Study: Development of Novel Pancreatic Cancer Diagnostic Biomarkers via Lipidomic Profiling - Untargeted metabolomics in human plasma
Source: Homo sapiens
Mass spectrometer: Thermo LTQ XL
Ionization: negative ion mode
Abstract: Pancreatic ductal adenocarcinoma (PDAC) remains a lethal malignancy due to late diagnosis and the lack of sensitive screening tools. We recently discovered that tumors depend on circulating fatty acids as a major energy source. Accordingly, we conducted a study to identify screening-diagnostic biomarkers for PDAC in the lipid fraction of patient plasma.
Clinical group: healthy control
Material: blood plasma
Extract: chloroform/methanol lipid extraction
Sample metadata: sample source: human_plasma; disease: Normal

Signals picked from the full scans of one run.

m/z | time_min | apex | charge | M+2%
803.6 | 8.99 | 4.6e4 | 1 | -
91.0 | 9.05 | 1.8e4 | - | -
832.6 | 9.14 | 5.0e4 | - | -
833.6 | 9.19 | 2.4e4 | - | -
829.6 | 9.21 | 2.2e4 | - | -
251.1 | 9.21 | 1.6e4 | - | -
239.1 | 9.27 | 1.7e4 | - | -
855.7 | 9.30 | 2.3e4 | - | -
638.6 | 9.31 | 2.1e4 | - | -
201.1 | 9.42 | 5.7e4 | - | -
173.1 | 9.46 | 1.1e5 | - | -
215.2 | 9.47 | 4.9e4 | - | -
243.2 | 9.49 | 5.2e4 | - | -
327.3 | 9.49 | 3.0e4 | - | -
293.2 | 9.49 | 3.0e4 | - | -
201.1 | 9.55 | 6.7e4 | - | -
243.2 | 9.55 | 5.3e4 | - | -
215.2 | 9.55 | 4.8e4 | - | -
299.3 | 9.55 | 3.9e4 | - | -
341.3 | 9.55 | 2.3e4 | - | -
187.1 | 9.56 | 7.8e4 | - | -
145.1 | 9.56 | 4.1e4 | - | -
243.2 | 9.61 | 4.8e4 | - | -
173.1 | 9.70 | 1.2e5 | - | -
201.1 | 9.70 | 6.6e4 | - | -
159.1 | 9.70 | 4.5e4 | - | -
131.1 | 9.70 | 2.6e4 | - | -
215.2 | 9.82 | 4.4e4 | - | -
173.1 | 9.98 | 1.1e5 | - | -
201.1 | 9.98 | 6.1e4 | - | -
243.2 | 9.98 | 5.3e4 | - | -
257.2 | 9.98 | 5.2e4 | - | -
215.2 | 9.98 | 4.6e4 | - | -
271.2 | 9.98 | 4.4e4 | - | -
187.1 | 9.98 | 4.0e4 | - | -
313.3 | 9.98 | 3.1e4 | - | -
215.2 | 10.05 | 4.3e4 | - | -
201.1 | 10.14 | 6.2e4 | - | -
243.2 | 10.14 | 4.9e4 | - | -
159.0 | 10.14 | 3.3e4 | - | -
243.2 | 10.27 | 5.1e4 | - | -
215.2 | 10.28 | 4.6e4 | - | -
113.0 | 10.29 | 3.0e5 | - | -
229.2 | 10.29 | 6.8e4 | - | -
181.0 | 10.29 | 5.9e4 | - | -
103.0 | 10.29 | 5.3e4 | - | -
249.0 | 10.29 | 4.5e4 | - | -
285.2 | 10.29 | 4.3e4 | - | -
130.0 | 10.29 | 3.6e4 | - | -
201.1 | 10.34 | 5.8e4 | - | -
215.2 | 10.34 | 4.7e4 | - | -
175.0 | 10.34 | 3.1e4 | - | -
139.0 | 10.34 | 2.7e4 | - | -
159.1 | 10.42 | 4.0e4 | - | -
138.0 | 10.42 | 2.9e4 | - | -
831.7 | 10.54 | 4.8e4 | 1 | -
857.7 | 10.54 | 4.6e4 | 1 | -
239.1 | 10.54 | 1.5e4 | - | -
91.0 | 10.59 | 1.6e4 | - | -
293.2 | 10.74 | 3.0e4 | - | -
341.3 | 10.74 | 2.2e4 | - | -
327.3 | 10.79 | 2.6e4 | - | -
131.1 | 10.79 | 1.9e4 | - | -
159.1 | 10.90 | 2.8e4 | - | -
666.6 | 11.02 | 5.4e4 | 1 | -
656.6 | 11.02 | 5.2e4 | - | -
692.6 | 11.02 | 4.0e4 | - | -
682.6 | 11.05 | 3.6e4 | - | -
683.6 | 11.05 | 3.0e4 | - | -
201.1 | 11.15 | 5.5e4 | - | -
243.2 | 11.15 | 4.6e4 | - | -
215.2 | 11.20 | 4.2e4 | - | -
243.2 | 11.31 | 4.7e4 | - | -
130.0 | 11.31 | 4.5e4 | - | -
139.0 | 11.31 | 2.8e4 | - | -
682.6 | 11.40 | 2.5e4 | - | -
201.1 | 11.44 | 5.8e4 | - | -
215.2 | 11.45 | 3.9e4 | - | -
327.3 | 11.47 | 2.9e4 | - | -
243.2 | 11.49 | 5.2e4 | - | -
159.1 | 11.49 | 3.6e4 | - | -
201.1 | 11.50 | 5.5e4 | - | -
313.3 | 11.54 | 3.3e4 | - | -
201.1 | 11.76 | 5.5e4 | - | -
215.2 | 11.76 | 4.6e4 | - | -
187.1 | 11.76 | 4.3e4 | - | -
201.1 | 11.88 | 5.3e4 | - | -
249.0 | 12.04 | 6.9e4 | - | -
670.6 | 12.04 | 6.4e4 | 1 | -
680.6 | 12.04 | 3.4e4 | - | -
105.0 | 12.09 | 2.6e4 | - | -
238.9 | 12.11 | 3.2e4 | - | -
139.0 | 12.28 | 2.8e4 | - | -
293.2 | 12.28 | 2.2e4 | - | -
130.0 | 12.29 | 6.6e4 | - | -
243.2 | 12.47 | 4.6e4 | - | -
215.2 | 12.55 | 4.2e4 | - | -
243.2 | 12.56 | 4.6e4 | - | -
201.1 | 12.59 | 5.1e4 | - | -
187.1 | 12.68 | 6.1e4 | - | -
201.1 | 12.68 | 5.5e4 | - | -
159.1 | 12.68 | 3.2e4 | - | -
293.2 | 12.68 | 2.6e4 | - | -
859.7 | 12.68 | 2.6e4 | - | -
215.2 | 12.69 | 4.4e4 | - | -
229.2 | 12.80 | 6.2e4 | - | -
243.2 | 12.96 | 5.3e4 | - | -
313.3 | 12.97 | 3.1e4 | - | -
327.3 | 12.97 | 2.8e4 | - | -
285.2 | 12.98 | 4.2e4 | - | -
243.2 | 13.05 | 3.4e4 | - | -
684.6 | 13.19 | 1.7e5 | 1 | 28
694.6 | 13.22 | 7.3e4 | 1 | -
711.6 | 13.23 | 4.2e4 | - | -
316.9 | 13.24 | 2.3e4 | - | -
187.1 | 13.43 | 5.1e4 | - | -
187.1 | 13.57 | 5.8e4 | - | -
243.2 | 13.57 | 4.9e4 | - | -
170.9 | 13.57 | 3.0e4 | - | -
313.3 | 13.57 | 2.9e4 | - | -
201.1 | 13.75 | 5.4e4 | - | -
187.1 | 13.75 | 4.7e4 | - | -
327.3 | 13.76 | 2.4e4 | - | -
159.1 | 13.90 | 2.6e4 | - | -
187.1 | 13.94 | 5.1e4 | - | -
227.0 | 13.94 | 2.3e4 | - | -
187.1 | 14.23 | 5.7e4 | - | -
243.2 | 14.23 | 4.1e4 | - | -
145.1 | 14.23 | 3.3e4 | - | -
159.1 | 14.23 | 3.2e4 | - | -
313.3 | 14.23 | 2.6e4 | - | -
187.1 | 14.33 | 5.3e4 | - | -
227.0 | 14.40 | 2.5e4 | - | -
215.2 | 14.55 | 4.2e4 | - | -
187.1 | 14.56 | 5.6e4 | - | -
243.2 | 14.79 | 4.1e4 | - | -
138.0 | 14.88 | 2.9e4 | - | -
187.1 | 14.94 | 5.2e4 | - | -
169.0 | 14.94 | 2.9e4 | - | -
170.9 | 15.07 | 3.1e4 | - | -
316.9 | 15.30 | 2.3e4 | - | -
187.1 | 15.52 | 5.2e4 | - | -
243.2 | 15.57 | 4.6e4 | - | -
299.3 | 15.57 | 3.5e4 | - | -
313.3 | 15.67 | 2.9e4 | - | -
243.2 | 15.75 | 4.1e4 | - | -
243.2 | 15.83 | 4.0e4 | - | -
243.2 | 15.94 | 3.8e4 | - | -
243.2 | 16.14 | 4.0e4 | - | -
243.2 | 16.29 | 4.0e4 | - | -
316.9 | 16.50 | 2.7e4 | - | -
147.0 | 17.11 | 1.4e5 | - | -
139.0 | 17.11 | 4.7e4 | - | -
62.0 | 17.11 | 2.8e4 | - | -
119.9 | 17.13 | 7.5e4 | - | -
94.9 | 17.13 | 3.5e4 | - | -
121.9 | 17.14 | 2.6e4 | - | -
92.9 | 17.16 | 3.3e4 | - | -
169.0 | 17.19 | 2.7e4 | - | -
170.9 | 17.40 | 9.4e4 | - | -
249.0 | 17.41 | 2.8e5 | - | -
238.9 | 17.41 | 1.5e5 | - | -
316.9 | 17.41 | 1.4e5 | - | -
130.0 | 17.41 | 1.1e5 | - | -
306.9 | 17.41 | 9.5e4 | - | -
310.9 | 17.42 | 9.3e4 | - | -
362.9 | 17.42 | 6.0e4 | - | -
295.0 | 17.46 | 1.1e5 | - | -
227.0 | 17.49 | 2.8e5 | - | -
216.9 | 17.49 | 1.4e5 | - | -
218.9 | 17.49 | 6.1e4 | - | -
159.0 | 17.51 | 4.4e5 | 1 | 17
273.0 | 17.51 | 9.5e4 | - | -
148.9 | 17.52 | 1.7e5 | - | -
288.9 | 17.52 | 1.6e5 | - | -
304.9 | 17.52 | 9.4e4 | - | -
278.9 | 17.52 | 8.4e4 | - | -
150.9 | 17.52 | 7.2e4 | - | -
166.9 | 17.53 | 9.4e4 | - | -
191.9 | 17.54 | 7.0e4 | - | -
300.9 | 17.57 | 5.3e4 | - | -
154.9 | 17.62 | 6.3e4 | - | -
121.9 | 17.68 | 4.5e4 | - | -
147.0 | 17.69 | 1.4e5 | - | -
91.0 | 17.87 | 3.9e5 | - | -
344.0 | 17.87 | 9.3e4 | - | -
119.9 | 17.88 | 1.5e5 | - | -
94.9 | 17.88 | 9.5e4 | - | -
92.9 | 17.88 | 8.9e4 | - | -
91.0 | 18.29 | 6.9e5 | - | -
91.0 | 18.42 | 3.8e5 | - | -
91.0 | 18.59 | 8.3e5 | - | -
91.0 | 18.80 | 4.6e5 | - | -
166.9 | 18.99 | 5.0e4 | - | -
89.0 | 19.07 | 6.4e4 | - | -
91.0 | 19.22 | 9.1e5 | - | -
187.1 | 19.27 | 5.2e4 | - | -
91.0 | 19.41 | 4.4e5 | - | -
187.1 | 19.41 | 5.3e4 | - | -
91.0 | 19.57 | 8.9e5 | - | -
187.1 | 19.59 | 5.5e4 | - | -
91.0 | 19.80 | 1.5e6 | - | -
91.0 | 19.83 | 1.3e6 | - | -
